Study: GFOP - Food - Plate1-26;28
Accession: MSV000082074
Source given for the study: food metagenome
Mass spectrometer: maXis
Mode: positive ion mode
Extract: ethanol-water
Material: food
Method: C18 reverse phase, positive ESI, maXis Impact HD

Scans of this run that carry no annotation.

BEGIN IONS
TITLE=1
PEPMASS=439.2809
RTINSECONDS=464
335.1860 36
315.2736 32
314.2778 215
313.2737 999
257.2495 58
239.2393 34
201.0520 52
183.0426 82
155.0109 120
127.0168 81
109.1018 39
98.9847 68
END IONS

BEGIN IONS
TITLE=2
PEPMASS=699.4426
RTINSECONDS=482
699.4436 999
697.4252 232
696.4153 56
600.5102 29
599.5052 83
577.5176 40
575.4943 36
574.4871 94
573.4893 195
571.4724 24
517.3906 25
390.2343 37
389.2292 127
349.1964 43
335.2592 38
335.2273 25
334.2050 27
333.2041 154
313.2728 24
183.0452 39
121.0989 23
109.1020 25
END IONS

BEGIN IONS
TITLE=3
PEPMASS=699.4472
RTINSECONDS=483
699.4442 999
697.4308 280
696.4170 60
600.5089 35
599.4995 113
576.5069 41
575.4986 46
574.4893 71
573.4886 210
571.4691 50
503.3063 38
391.2390 27
390.2322 36
389.2304 140
349.1962 26
337.2687 27
333.2038 215
263.2361 39
261.2214 27
183.0413 35
133.0837 36
121.1018 45
END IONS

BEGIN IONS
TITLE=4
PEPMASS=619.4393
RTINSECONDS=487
619.4401 999
559.0198 14
558.0157 134
541.0103 33
540.0069 332
478.9844 10
477.9901 143
475.9956 62
457.9818 21
455.9876 64
415.9703 42
413.9795 48
393.9708 66
373.9638 14
353.9549 28
352.9458 12
351.9585 29
331.9548 34
329.9608 13
291.9375 14
289.9439 20
269.9383 11
END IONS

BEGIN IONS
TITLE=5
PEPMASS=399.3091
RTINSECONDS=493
399.3091 999
231.0787 116
175.0154 143
136.9300 51
END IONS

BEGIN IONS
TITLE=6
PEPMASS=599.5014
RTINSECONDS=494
599.5057 484
597.4731 58
597.3785 999
373.2341 67
317.2061 90
263.2412 111
247.1373 59
175.1499 78
161.1327 115
137.1381 55
133.0978 94
123.1175 60
121.0992 106
109.1024 103
95.0838 117
END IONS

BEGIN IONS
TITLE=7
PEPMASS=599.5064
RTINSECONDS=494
599.5018 535
597.4949 66
597.3761 999
373.2335 72
352.2513 59
317.2144 100
303.1624 128
263.2377 133
247.1322 92
149.1359 55
145.0982 67
137.1283 69
135.1187 104
133.0963 129
123.1148 89
121.1017 111
109.1016 113
95.0861 124
81.0703 53
END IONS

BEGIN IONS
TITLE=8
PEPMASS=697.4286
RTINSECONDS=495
697.4275 999
695.4130 108
600.5080 57
599.4995 95
575.5008 56
574.4886 83
573.4873 186
571.4741 48
570.4218 36
569.4249 55
390.2355 42
389.2285 80
387.2122 56
337.2709 49
333.2020 108
331.1885 56
313.2697 48
263.2377 37
183.0402 38
179.1413 35
121.1018 37
109.1063 37
END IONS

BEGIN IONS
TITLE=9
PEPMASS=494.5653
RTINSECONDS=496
494.5666 999
491.2950 30
441.2177 24
363.1758 27
END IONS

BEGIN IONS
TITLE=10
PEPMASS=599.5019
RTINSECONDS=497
599.5029 386
597.3769 999
597.2845 49
373.2364 66
317.2124 62
263.2362 82
247.1305 62
161.1279 63
137.1354 49
133.1015 92
123.1157 116
95.0868 51
93.0686 119
END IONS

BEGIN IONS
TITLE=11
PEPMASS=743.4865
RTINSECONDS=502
622.4901 41
621.4862 120
600.5048 171
599.5039 378
575.4974 60
574.4916 369
573.4872 999
572.4755 301
571.4725 716
337.2750 76
335.2585 82
313.2733 104
311.2596 58
306.2795 42
261.2228 56
239.2365 74
184.0734 294
149.1334 38
148.9978 170
135.1171 48
121.1003 63
95.0856 58
END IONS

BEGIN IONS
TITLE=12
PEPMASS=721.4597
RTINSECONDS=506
600.5078 267
599.5039 999
597.4887 53
542.3913 171
541.3893 441
337.2750 175
336.2632 62
335.2590 274
282.1781 64
281.1747 363
263.2357 86
261.2204 73
207.1384 86
183.0421 93
171.1174 44
161.1314 48
147.1173 109
135.1158 44
123.1177 38
121.1006 38
109.1012 57
95.0847 67
END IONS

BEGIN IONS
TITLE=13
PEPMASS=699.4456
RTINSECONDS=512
699.4439 999
697.4285 452
696.4246 41
600.5065 64
599.5043 153
577.5234 51
576.5063 49
575.5043 119
574.4884 118
573.4866 288
571.4786 62
571.3921 32
391.2434 44
389.2313 95
337.2757 49
335.2206 59
333.2034 104
317.2077 51
261.2232 42
183.0429 37
175.1493 32
95.0854 37
END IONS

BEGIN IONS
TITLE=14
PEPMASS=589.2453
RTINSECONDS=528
589.2448 329
565.2794 66
564.2365 78
561.2496 32
534.2587 205
533.2552 999
531.2401 34
529.2253 33
505.2235 116
492.2515 49
487.2475 31
462.2360 31
461.2324 84
460.2262 109
459.2194 39
447.2185 48
END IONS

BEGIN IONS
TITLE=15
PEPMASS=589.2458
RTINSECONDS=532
589.2432 541
575.2632 30
565.2823 86
564.2353 86
534.2578 186
533.2535 999
531.2394 51
530.2277 43
529.2215 60
505.2293 89
492.2526 43
487.2478 34
485.2331 34
462.2427 32
461.2348 68
460.2234 98
447.2177 50
END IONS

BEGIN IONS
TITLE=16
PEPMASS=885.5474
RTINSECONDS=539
885.5510 620
857.5619 58
609.2632 81
608.2595 395
607.2535 999
606.2465 222
580.2620 30
579.2594 76
549.2396 46
548.2350 206
547.2328 719
END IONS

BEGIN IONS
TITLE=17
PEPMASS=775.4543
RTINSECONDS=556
775.4512 666
773.4385 32
760.4462 30
759.4540 70
667.4586 37
653.4523 32
652.4594 94
651.4576 263
650.4479 413
649.4439 999
648.4321 40
647.4216 49
646.4766 40
633.4550 50
612.4736 43
611.4649 51
600.5049 30
595.4718 31
337.2736 34
184.0732 834
148.9965 107
END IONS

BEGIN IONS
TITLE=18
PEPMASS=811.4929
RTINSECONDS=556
811.4970 999
809.4768 30
791.5211 24
689.4930 36
685.4832 23
683.4747 27
600.5076 33
599.5015 64
575.4993 20
573.4877 15
534.2781 17
533.2675 46
519.2966 90
337.2775 19
315.1971 37
184.0739 62
175.1516 17
148.9980 20
END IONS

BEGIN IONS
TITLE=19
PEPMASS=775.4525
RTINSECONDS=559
775.4528 543
773.4822 47
773.4327 56
772.4761 74
759.4525 49
653.4662 57
652.4610 288
651.4586 779
650.4463 294
649.4432 856
648.4365 66
647.4266 141
646.4750 57
633.4540 66
612.4663 72
611.4678 196
601.5125 44
573.4929 48
275.2047 46
184.0740 999
148.9968 115
146.9802 65
END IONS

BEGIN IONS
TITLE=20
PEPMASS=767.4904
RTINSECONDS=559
767.4851 281
645.4658 70
644.4664 43
643.5211 32
643.4532 147
641.4433 43
627.4608 39
611.4689 67
600.5042 38
599.5027 132
597.4785 31
596.4751 79
595.4715 210
575.4943 39
574.4935 69
573.4855 96
529.3900 47
337.2738 49
195.0032 999
184.0755 62
END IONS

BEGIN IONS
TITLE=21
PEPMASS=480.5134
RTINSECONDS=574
480.5186 999
303.0501 69
284.2963 43
257.2646 34
228.2308 54
END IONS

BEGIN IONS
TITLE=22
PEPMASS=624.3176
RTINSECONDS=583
622.3109 510
622.0280 75
621.3079 999
593.2773 38
562.2894 108
561.2866 248
END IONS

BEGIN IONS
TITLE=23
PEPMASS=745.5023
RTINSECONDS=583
622.4887 54
621.4857 135
601.5173 55
600.5089 53
599.5039 113
575.4976 66
574.4919 272
573.4885 645
337.2738 53
311.2575 40
263.2374 48
185.0769 57
184.0736 999
148.9977 155
END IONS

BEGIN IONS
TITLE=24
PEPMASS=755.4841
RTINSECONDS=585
753.4680 91
630.4813 64
629.4760 103
628.4625 71
627.4621 159
611.4702 70
575.5043 125
574.4955 35
573.4874 131
571.4359 48
532.4083 140
531.4052 322
491.3733 56
337.2750 54
293.2134 68
275.1999 57
263.2399 45
185.0762 55
184.0737 999
183.0402 35
148.9974 38
123.1164 31
END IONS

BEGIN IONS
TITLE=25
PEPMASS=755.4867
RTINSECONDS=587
753.4695 171
752.4633 40
630.4814 50
629.4771 116
628.4647 150
627.4630 304
626.4462 43
611.4650 63
575.5023 132
574.4874 37
573.4875 117
571.4375 39
532.4084 111
531.4052 329
491.3687 39
337.2760 34
293.2118 105
275.2010 54
263.2377 34
185.0776 60
184.0734 999
148.9974 53
END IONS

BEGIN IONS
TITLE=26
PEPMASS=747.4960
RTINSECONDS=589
747.4942 350
744.5545 48
622.4894 112
621.4846 263
600.5081 52
599.5020 123
575.4990 96
574.4913 437
573.4880 999
467.2551 53
337.2746 61
311.2589 75
263.2386 74
185.0772 43
184.0736 631
148.9977 330
END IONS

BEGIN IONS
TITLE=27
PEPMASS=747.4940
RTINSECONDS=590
747.4944 349
744.5551 33
622.4873 117
621.4857 292
600.5076 46
599.5031 101
575.4973 88
574.4913 430
573.4883 999
467.2534 54
337.2729 69
311.2572 59
263.2379 81
184.0736 439
148.9974 362
95.0856 32
END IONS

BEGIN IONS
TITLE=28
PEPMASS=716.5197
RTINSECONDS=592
595.4735 67
594.4583 97
593.4559 370
577.5114 74
576.5068 448
575.5023 999
574.4890 44
573.4890 97
335.2598 76
315.2328 43
313.2726 49
306.2781 51
259.2042 68
241.1943 40
239.2377 69
183.0400 40
163.1480 38
148.9969 54
147.1171 49
133.1015 39
109.1010 49
95.0854 49
END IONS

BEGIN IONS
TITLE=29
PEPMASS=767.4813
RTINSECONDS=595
767.4820 271
643.4515 30
628.5378 60
627.5357 152
627.4659 39
600.5067 57
599.5034 177
596.4725 72
595.4700 185
574.4911 38
573.4879 86
467.3733 44
337.2754 33
195.0025 999
184.0741 329
END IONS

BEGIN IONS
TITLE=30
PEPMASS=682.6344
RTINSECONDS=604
682.6295 167
666.6318 112
665.6256 433
664.6254 999
648.6240 50
647.6185 110
646.6146 259
635.2843 58
593.2717 82
555.4033 57
385.3885 51
384.3819 116
316.2847 108
299.2767 61
298.2743 367
281.2686 148
280.2644 718
263.2390 145
262.2526 545
250.2535 61
245.2256 116
184.0721 307
END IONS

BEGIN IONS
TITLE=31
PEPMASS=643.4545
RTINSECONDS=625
643.4555 999
533.3751 52
521.4224 79
507.4029 46
391.2444 126
389.2344 41
388.2191 53
387.2145 258
335.2239 78
332.1965 38
331.1858 216
313.2782 135
283.2603 50
END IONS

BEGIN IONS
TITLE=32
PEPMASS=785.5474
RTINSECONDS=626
782.5669 39
603.5349 45
601.5118 68
600.5078 273
599.5045 761
337.2743 57
263.2375 57
185.0764 48
184.0737 999
183.0414 42
END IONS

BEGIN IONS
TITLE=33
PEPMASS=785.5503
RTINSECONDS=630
603.5306 34
601.5110 62
600.5068 223
599.5040 634
337.2726 47
263.2374 48
185.0772 55
184.0737 999
183.0414 32
END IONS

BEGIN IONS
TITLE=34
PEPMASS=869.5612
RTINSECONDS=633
869.5587 999
595.2797 45
594.2786 203
593.2755 523
592.2691 207
534.2582 82
533.2553 222
END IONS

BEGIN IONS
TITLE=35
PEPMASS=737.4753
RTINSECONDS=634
735.4554 50
613.4784 141
612.4698 411
611.4670 999
600.5054 39
599.5056 438
349.2393 64
337.2739 90
277.2145 97
276.2067 83
275.2014 349
263.2383 76
220.1808 62
219.1749 282
183.0420 79
179.1415 54
149.1320 41
149.0975 47
147.1172 63
133.1024 37
121.1001 48
95.0850 58
END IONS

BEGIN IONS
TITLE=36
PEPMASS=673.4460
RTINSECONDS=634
671.4797 68
576.5042 89
575.5038 287
573.4849 68
551.4979 63
549.4363 106
548.4412 486
547.4349 999
313.2743 228
309.2105 129
263.2318 68
239.2366 72
236.1738 120
235.1689 635
207.1750 83
189.1609 51
183.0428 124
179.1438 81
137.0947 65
109.1017 82
109.0642 110
95.0862 63
END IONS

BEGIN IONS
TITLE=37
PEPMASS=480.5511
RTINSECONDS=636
480.5524 999
198.1862 34
END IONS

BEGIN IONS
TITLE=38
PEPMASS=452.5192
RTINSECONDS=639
452.5204 999
450.1994 20
214.2518 22
205.0467 27
188.0387 24
187.0369 333
END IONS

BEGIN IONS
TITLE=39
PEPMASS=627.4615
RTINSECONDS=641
627.4588 999
625.4631 92
625.3802 77
625.2982 56
625.0364 158
624.3858 151
624.0338 735
542.0121 102
371.2213 171
315.1929 270
END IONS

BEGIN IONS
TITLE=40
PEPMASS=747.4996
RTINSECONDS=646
747.4926 723
625.5245 46
623.4922 78
622.4860 214
621.4849 552
603.5413 50
601.5034 42
600.5104 111
599.5015 260
577.5113 90
576.5056 417
575.5040 999
574.4910 64
573.4893 196
467.2553 145
337.2724 61
313.2766 62
263.2371 123
239.2354 57
167.0079 87
148.9968 735
123.1177 78
END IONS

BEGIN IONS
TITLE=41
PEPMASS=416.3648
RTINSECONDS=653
416.3666 195
205.1229 53
191.1074 168
177.0907 51
152.0793 124
151.0755 999
150.0677 153
END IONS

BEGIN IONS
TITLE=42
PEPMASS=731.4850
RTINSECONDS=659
607.4896 74
606.4827 286
605.5360 88
605.4791 532
604.5390 448
604.4652 54
603.5354 999
603.4670 140
602.5226 420
601.5172 124
507.4025 56
341.3084 70
337.2748 63
313.2739 122
293.2116 428
267.2672 68
263.2363 74
201.0522 59
183.0418 247
147.1148 61
123.1160 63
121.0997 48
END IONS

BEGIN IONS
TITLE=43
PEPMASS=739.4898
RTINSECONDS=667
737.4731 185
720.4722 125
719.4606 340
615.4915 74
614.4847 437
613.4836 999
612.4649 125
611.4650 282
600.5118 145
599.5046 308
595.4687 83
594.4589 95
593.4548 268
573.4874 73
351.2490 59
337.2768 113
277.2168 444
263.2354 58
259.2068 67
183.0418 122
179.1425 320
148.9972 270
END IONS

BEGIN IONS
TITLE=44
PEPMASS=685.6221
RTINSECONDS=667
668.6193 61
667.6128 145
625.3761 80
569.3192 73
563.4932 79
562.4952 305
561.4860 999
513.2609 94
403.3680 172
401.3471 180
387.3442 175
386.3430 731
385.3328 150
384.3236 349
355.3011 52
299.2626 81
263.2360 112
225.2240 56
183.0428 133
131.0829 58
105.0700 58
95.0865 100
END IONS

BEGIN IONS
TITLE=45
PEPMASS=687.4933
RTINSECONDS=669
569.3167 61
563.4983 101
563.4486 42
562.4904 464
561.4882 999
513.2601 61
403.3695 73
401.3534 45
387.3365 62
386.3416 201
384.3211 115
337.2773 91
299.2574 90
263.2339 70
245.2239 43
225.2227 71
201.0508 38
183.0435 83
137.1346 50
123.1138 64
109.1018 47
105.0701 49
END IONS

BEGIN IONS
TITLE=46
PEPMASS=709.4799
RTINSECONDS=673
709.4746 690
707.6078 44
706.5770 33
601.4879 48
587.5032 111
584.4732 130
583.4700 447
563.4898 53
562.4946 114
561.4879 303
467.2565 99
247.2052 41
167.0064 50
150.0024 52
148.9975 999
109.0992 37
END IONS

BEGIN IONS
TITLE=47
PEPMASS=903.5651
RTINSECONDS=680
903.5687 999
901.5975 103
887.5725 43
886.5607 141
885.5546 254
627.2775 81
626.2704 313
625.2660 724
624.2595 80
608.2587 33
607.2589 103
582.2753 37
581.2776 94
567.2546 30
566.2519 97
565.2448 217
539.2553 55
538.2582 201
537.2516 91
521.2603 44
504.2467 32
503.2496 70
END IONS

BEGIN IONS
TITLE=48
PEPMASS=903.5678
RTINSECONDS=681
903.5674 999
901.5934 130
887.5592 53
886.5539 116
885.5509 183
627.2762 92
626.2702 339
626.2096 34
625.2654 786
624.2588 105
608.2534 54
607.2535 140
606.2522 37
581.2806 68
567.2526 37
566.2458 116
565.2463 318
539.2623 96
538.2567 357
537.2489 129
521.2528 48
503.2467 109
END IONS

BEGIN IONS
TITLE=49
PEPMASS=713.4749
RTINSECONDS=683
711.4348 166
710.4790 222
597.4875 41
589.4735 122
588.4716 347
587.4680 999
585.4747 59
584.4715 145
573.4896 142
562.4952 114
349.2368 65
313.2746 93
276.2040 54
275.2016 338
219.1744 188
183.0417 97
149.0944 56
148.9974 310
145.0999 41
135.1167 51
133.1019 64
109.1024 52
END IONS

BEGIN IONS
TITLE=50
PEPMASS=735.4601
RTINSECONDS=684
735.4565 712
719.4501 36
628.4637 36
627.4597 99
613.4814 88
611.4595 138
610.4523 374
609.4489 999
593.4573 46
587.4951 32
561.4908 115
479.2243 36
443.2516 46
415.2190 45
337.2703 34
306.2767 55
304.2618 52
277.2186 48
275.1999 32
183.0433 33
148.9973 212
END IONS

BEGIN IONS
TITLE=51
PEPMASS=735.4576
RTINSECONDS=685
735.4559 900
719.4654 36
628.4605 39
627.4639 84
613.4884 116
612.4645 64
611.4572 116
610.4550 361
609.4486 999
593.4537 33
562.4874 47
561.4894 141
315.1956 49
306.2779 45
275.2035 46
148.9967 199
END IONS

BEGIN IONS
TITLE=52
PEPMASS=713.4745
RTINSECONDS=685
711.4366 204
710.4802 281
619.4699 81
597.4888 63
589.4741 122
588.4687 412
587.4684 999
585.4791 52
584.4756 158
574.4925 68
573.4884 233
562.4946 148
349.2376 85
313.2742 153
276.2046 74
275.2026 252
257.1922 66
220.1796 56
219.1758 309
183.0408 99
149.0973 53
148.9975 218
END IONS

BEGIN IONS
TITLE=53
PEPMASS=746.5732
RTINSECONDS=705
625.5095 67
624.5090 90
623.5000 295
622.4927 223
621.4852 553
601.5203 145
600.5048 101
599.5023 187
577.5082 97
576.5079 343
575.5045 999
489.2363 68
467.2484 156
465.2388 74
421.2701 68
337.2797 62
313.2751 102
301.2096 62
183.0395 76
170.9790 64
167.0083 68
148.9969 941
END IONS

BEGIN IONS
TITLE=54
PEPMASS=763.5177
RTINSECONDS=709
663.4556 37
577.5141 66
576.5076 248
575.5034 521
313.2764 35
195.0047 44
184.0743 143
183.0423 36
102.0744 41
101.0706 999
98.0714 43
59.0629 32
END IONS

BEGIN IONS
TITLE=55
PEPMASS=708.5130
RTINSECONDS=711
665.4649 88
664.4570 433
663.4546 915
609.4017 110
608.3936 399
607.3922 999
583.4723 31
553.3363 55
552.3312 340
551.3289 980
496.2688 219
495.2658 733
439.2062 94
148.9977 52
END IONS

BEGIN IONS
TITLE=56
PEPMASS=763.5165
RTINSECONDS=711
577.5131 38
576.5059 102
575.5034 305
551.3284 33
195.0022 42
184.0727 96
102.0739 59
101.0708 999
98.0719 45
END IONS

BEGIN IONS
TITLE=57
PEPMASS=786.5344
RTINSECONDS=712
784.5823 30
664.4600 65
663.4567 136
608.3981 51
607.3928 158
599.4970 33
576.5068 36
575.5043 87
552.3352 53
551.3310 118
496.2719 32
495.2652 101
184.0737 336
126.0836 42
125.0827 509
124.0866 999
123.0920 176
END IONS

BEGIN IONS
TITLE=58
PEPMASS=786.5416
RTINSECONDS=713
784.5959 68
664.4564 57
663.4554 96
659.5959 44
608.3938 57
607.3916 111
600.5084 37
599.5059 78
576.5055 88
575.5038 193
552.3281 69
551.3275 95
495.2643 90
329.2495 38
185.0772 34
184.0737 621
127.0877 33
126.0869 43
125.0814 489
124.0870 999
123.0922 134
END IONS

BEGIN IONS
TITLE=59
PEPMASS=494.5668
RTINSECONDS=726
494.5657 999
493.2234 67
END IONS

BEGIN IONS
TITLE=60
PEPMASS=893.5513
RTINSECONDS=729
893.5532 379
617.2634 30
616.2610 132
615.2585 262
614.2537 39
583.2337 37
541.2454 84
540.2465 351
539.2410 999
END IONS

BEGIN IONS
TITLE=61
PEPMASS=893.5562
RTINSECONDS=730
893.5556 383
617.2612 35
616.2603 127
615.2593 335
614.2419 31
583.2244 47
541.2512 96
540.2455 363
539.2411 999
END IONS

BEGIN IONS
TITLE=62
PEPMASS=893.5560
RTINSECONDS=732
893.5565 343
616.2615 89
615.2557 273
614.2510 42
583.2335 33
541.2465 66
540.2435 362
539.2419 999
END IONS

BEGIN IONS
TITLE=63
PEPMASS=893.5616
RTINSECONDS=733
893.5519 397
616.2567 111
615.2596 313
583.2303 32
541.2480 82
540.2447 377
539.2415 999
END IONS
